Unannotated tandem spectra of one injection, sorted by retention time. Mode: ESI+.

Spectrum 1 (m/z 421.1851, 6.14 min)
173.0959 4
177.0901 5
183.1166 3
191.1064 4
227.1058 3
241.1221 4
257.1174 3
273.1110 3
283.1319 4
287.1268 3
287.1660 3
297.1469 5
301.1428 4
311.1623 5
315.1219 4
315.1578 3
315.1924 4
329.1381 3
329.1731 6
339.1574 4
343.1515 5
345.1667 4
347.1498 3
357.1689 9
359.1825 6
361.1632 5
375.1801 6
377.1539 4
377.1909 6
385.1611 3
385.2007 5
389.1186 3
389.1551 7
403.1685 11
403.2114 6
421.1805 100

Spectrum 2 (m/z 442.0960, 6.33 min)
75.8907 1
88.0221 1
112.0019 1
123.0793 1
135.0792 1
187.1735 1
203.2502 1
218.9381 1
307.2383 1
307.9711 4
315.2170 1
343.0620 1
374.2629 1
391.0240 1
396.1881 1
410.2424 3
424.1795 3
442.0953 100

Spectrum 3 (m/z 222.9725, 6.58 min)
95.0599 2
96.0677 21
203.0486 1
217.0643 2
222.9720 100

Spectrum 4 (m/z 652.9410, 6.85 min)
86.0960 4
149.9947 7
168.0051 31
180.0053 5
218.0571 5
236.0675 89
245.9525 9
372.8565 100
389.8832 17

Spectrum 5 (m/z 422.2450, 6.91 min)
390.2180 100
422.2451 23

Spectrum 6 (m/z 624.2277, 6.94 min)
84.8705 5
84.9527 3
129.9079 4
136.1120 7
162.1316 3
165.0903 3
200.1434 4
226.0688 3
246.8705 3
254.0564 4
285.1177 3
298.7516 3
346.8849 3
426.9548 3
451.5402 3
462.6540 3
488.3144 100
490.3156 4
497.4958 4
506.3255 32
524.2878 10
552.2595 4
570.2379 15
588.2436 6
606.2177 20
616.4187 4

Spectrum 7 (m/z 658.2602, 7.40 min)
140.1064 100
222.1855 4
530.3458 16
658.2556 37

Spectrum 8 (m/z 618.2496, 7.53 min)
257.2261 7
262.2523 5
274.2523 17
275.2358 6
280.2621 3
292.2626 100
310.2731 28
420.1745 6
454.3155 6
472.3255 4

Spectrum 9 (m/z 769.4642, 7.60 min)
138.8764 1
178.0233 1
195.1971 1
282.2022 1
310.9705 1
378.7941 2
490.4784 1
550.6277 1
623.1857 1
673.4062 4
691.4279 11
692.4376 7
709.4389 39
710.4408 32
751.4489 5
752.4526 5
769.4598 100

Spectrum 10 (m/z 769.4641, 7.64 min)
55.0633 5
70.0218 4
103.9960 4
114.0429 5
123.1376 4
288.8852 4
364.2501 5
406.3601 5
683.2814 5
691.4177 10
709.4377 51
769.4634 100

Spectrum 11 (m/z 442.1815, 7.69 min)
59.9353 4
83.0856 5
93.0692 5
95.0853 5
98.0596 5
107.0851 4
108.0805 6
109.1006 4
119.0856 7
121.1013 8
133.1014 9
155.1436 7
182.8421 5
189.1639 10
232.1113 4
234.0230 4
248.2367 21
254.2115 9
260.2372 11
266.2474 5
278.2471 100
296.2572 18
376.3773 5
382.2457 7
406.1620 10
432.0011 12
442.1871 27

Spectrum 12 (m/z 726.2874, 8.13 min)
184.0722 3
199.1116 3
494.3217 6
512.3345 100
530.3207 4
548.3325 12
562.3696 7
566.3361 4
598.3653 6
676.2439 16
694.2549 9
708.2603 4
708.4321 6
726.2828 53

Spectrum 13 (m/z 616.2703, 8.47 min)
59.0488 4
117.0899 3
144.1006 6
236.1483 85
452.3340 8
470.3455 79
488.3560 100
518.3740 7
616.2623 8

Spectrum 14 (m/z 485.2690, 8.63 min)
139.0150 25
201.0338 4
213.0515 10
285.2415 100
286.2449 32
405.2385 5

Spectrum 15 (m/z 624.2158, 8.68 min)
62.0597 10
69.0693 3
81.0691 3
95.0845 7
97.0999 6
109.0999 5
121.0997 3
123.1157 8
133.0998 5
147.1161 3
149.1316 3
151.1465 3
155.0103 12
184.0720 13
216.0611 7
233.1535 3
245.2251 12
253.2492 5
263.2361 28
299.2563 13
306.2773 8
319.2608 5
324.2868 8
337.2725 100
355.2826 30
483.1927 6
496.3552 5
538.5616 3
554.0029 3

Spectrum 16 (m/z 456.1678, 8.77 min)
57.0696 1
274.1671 1
289.0364 1
290.1856 1
291.1936 7
292.1992 1
318.1804 1
371.1176 1
372.1096 5
373.0922 3
374.2429 2
375.2507 15
376.2539 5
377.2567 1
381.0992 1
382.0940 6
383.0969 1
438.1570 2
456.1670 100

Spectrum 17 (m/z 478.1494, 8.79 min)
396.2252 1
478.1493 100

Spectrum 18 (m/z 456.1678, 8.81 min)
57.0695 1
274.1669 1
289.0361 1
290.1856 1
291.1933 7
292.1988 1
372.1094 6
373.0913 3
374.0965 1
374.2428 2
375.2504 16
376.2536 5
377.2567 1
381.0983 1
382.0936 6
383.0963 1
438.1567 2
456.1667 100

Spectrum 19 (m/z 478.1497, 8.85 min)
396.2249 1
478.1481 100

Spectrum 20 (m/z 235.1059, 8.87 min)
111.0532 22
151.0385 56
152.0418 2
235.1055 100

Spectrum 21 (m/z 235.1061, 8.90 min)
111.0531 17
151.0385 45
235.1054 100

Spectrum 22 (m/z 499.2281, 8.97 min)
139.0150 11
213.0513 5
299.2570 54
454.1683 100
456.1664 4
499.2234 8

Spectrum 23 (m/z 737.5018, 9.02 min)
737.4995 100

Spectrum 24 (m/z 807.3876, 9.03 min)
52.0817 5
63.9547 4
70.0093 4
72.9402 5
90.9008 5
98.9134 5
111.1233 5
131.0768 4
139.0147 19
184.0733 9
288.1371 6
303.9241 5
536.9723 4
602.6453 5
631.0128 5
665.6112 5
679.4727 100
694.6758 7
699.9739 5
776.9929 5
807.3768 13

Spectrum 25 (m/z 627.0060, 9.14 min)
152.9998 17
164.0826 3
244.9986 26
334.9913 4
354.9442 10
395.9960 4
396.9911 100
397.9941 17
398.9900 5
423.0764 5
465.1229 25
466.1263 6
502.9843 19
503.9863 4
529.0168 8
530.0208 7
531.0158 74
532.0186 15
627.0037 32

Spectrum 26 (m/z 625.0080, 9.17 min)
152.9996 18
164.0821 4
184.0723 4
243.0005 12
244.9982 14
332.9919 4
352.9429 5
354.9423 6
394.9932 58
396.9911 62
423.0706 3
463.1254 15
465.1228 19
500.9856 26
529.0172 100
625.0045 39

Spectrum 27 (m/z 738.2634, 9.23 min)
132.1013 7
192.1222 4
400.2308 5
440.2625 4
480.2933 5
574.3712 100
575.3746 27
576.3868 33
577.3893 9
610.3464 6
738.2559 4

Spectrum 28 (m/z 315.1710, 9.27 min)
114.9609 4
153.1020 4
154.1081 52
155.1118 3
170.0853 94
171.0889 6
186.1645 4
315.1704 100

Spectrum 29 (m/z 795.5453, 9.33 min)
795.5399 100

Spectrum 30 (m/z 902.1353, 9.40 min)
132.1014 11
190.1068 8
192.1226 4
264.1436 4
320.1697 7
360.2003 5
387.2224 4
400.2320 12
426.2479 4
440.2622 5
494.3082 6
572.3561 100
573.3599 22
574.3704 99
575.3745 18
576.3820 18
608.3329 5
610.3375 8
612.3465 4
736.2437 6
738.2498 9
740.2551 4

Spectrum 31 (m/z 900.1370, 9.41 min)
132.1014 8
190.1067 8
264.1430 3
320.1691 8
360.2008 4
387.2242 3
400.2312 9
426.2470 3
440.2630 3
494.3094 7
572.3561 100
573.3601 28
574.3715 86
575.3755 18
576.3871 8
608.3323 10
610.3483 7
736.2449 12
738.2597 7

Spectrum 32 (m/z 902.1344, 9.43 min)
132.1012 8
190.1068 10
264.1430 4
320.1696 6
360.2011 5
400.2311 8
426.2464 4
440.2636 4
480.2934 3
494.3093 9
572.3558 98
573.3597 21
574.3702 100
575.3734 18
576.3817 20
608.3323 5
610.3361 7
612.3453 4
736.2445 5
738.2494 9
740.2577 4

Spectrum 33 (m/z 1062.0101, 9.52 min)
132.1013 11
190.1066 7
192.1227 3
248.1493 3
264.1432 4
320.1686 9
360.2012 3
400.2314 4
440.2617 5
464.2626 5
492.2910 5
494.3103 6
506.3116 4
518.3083 4
570.3393 35
571.3467 9
572.3551 100
573.3616 6
574.3708 26
606.3148 6
608.3311 17
734.2290 8
736.2422 17
738.2567 4

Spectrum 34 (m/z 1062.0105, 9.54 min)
132.1012 11
190.1064 7
248.1482 4
320.1684 7
360.2014 3
400.2288 6
440.2630 5
464.2614 4
494.3099 6
506.3060 3
518.3100 4
570.3393 28
571.3472 8
572.3549 100
573.3627 6
574.3708 23
606.3162 6
608.3326 16
610.3448 4
734.2285 6
736.2444 17

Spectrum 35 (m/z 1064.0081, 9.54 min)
132.1013 10
190.1066 7
320.1687 7
360.1993 3
400.2307 6
426.2459 3
440.2601 4
464.2614 4
492.2925 5
494.3078 5
506.3058 3
518.3101 4
570.3406 28
571.3480 6
572.3556 100
573.3619 6
574.3690 32
576.3762 5
606.3176 4
608.3283 11
610.3375 7
734.2256 6
736.2410 14
738.2478 8

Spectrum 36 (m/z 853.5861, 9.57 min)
65.0526 1
184.0712 1
342.8683 1
853.5825 100

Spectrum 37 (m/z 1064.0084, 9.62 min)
132.1019 4
190.1069 7
320.1699 6
400.2323 6
492.2932 5
494.3082 5
506.3075 3
570.3402 24
571.3460 6
572.3561 100
573.3644 7
574.3695 37
576.3768 5
606.3132 4
608.3285 12
610.3378 7
734.2147 6
736.2410 13
738.2454 11

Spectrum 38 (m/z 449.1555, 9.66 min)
383.0963 6
385.1108 4
403.1222 22
408.1263 13
421.1330 85
426.1382 100
444.1490 84
449.1534 18

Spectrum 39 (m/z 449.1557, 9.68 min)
125.0960 3
155.0102 3
365.0848 4
383.0956 8
385.1157 4
403.1213 25
408.1262 13
421.1328 91
426.1381 100
444.1484 77
449.1571 19

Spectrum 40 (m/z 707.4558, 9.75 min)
65.0328 4
79.8711 5
121.1000 6
174.8669 5
184.0727 18
186.0487 5
229.7982 6
261.8962 5
273.1835 5
303.8399 5
321.8447 5
357.1479 11
371.1593 6
373.1177 8
373.1599 7
385.3072 5
427.2724 5
427.8351 5
476.4811 6
507.7827 5
538.6332 8
697.4500 5
707.4525 100

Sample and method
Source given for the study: environmental samples
Instrument: LTQ Orbitrap Elite
Material: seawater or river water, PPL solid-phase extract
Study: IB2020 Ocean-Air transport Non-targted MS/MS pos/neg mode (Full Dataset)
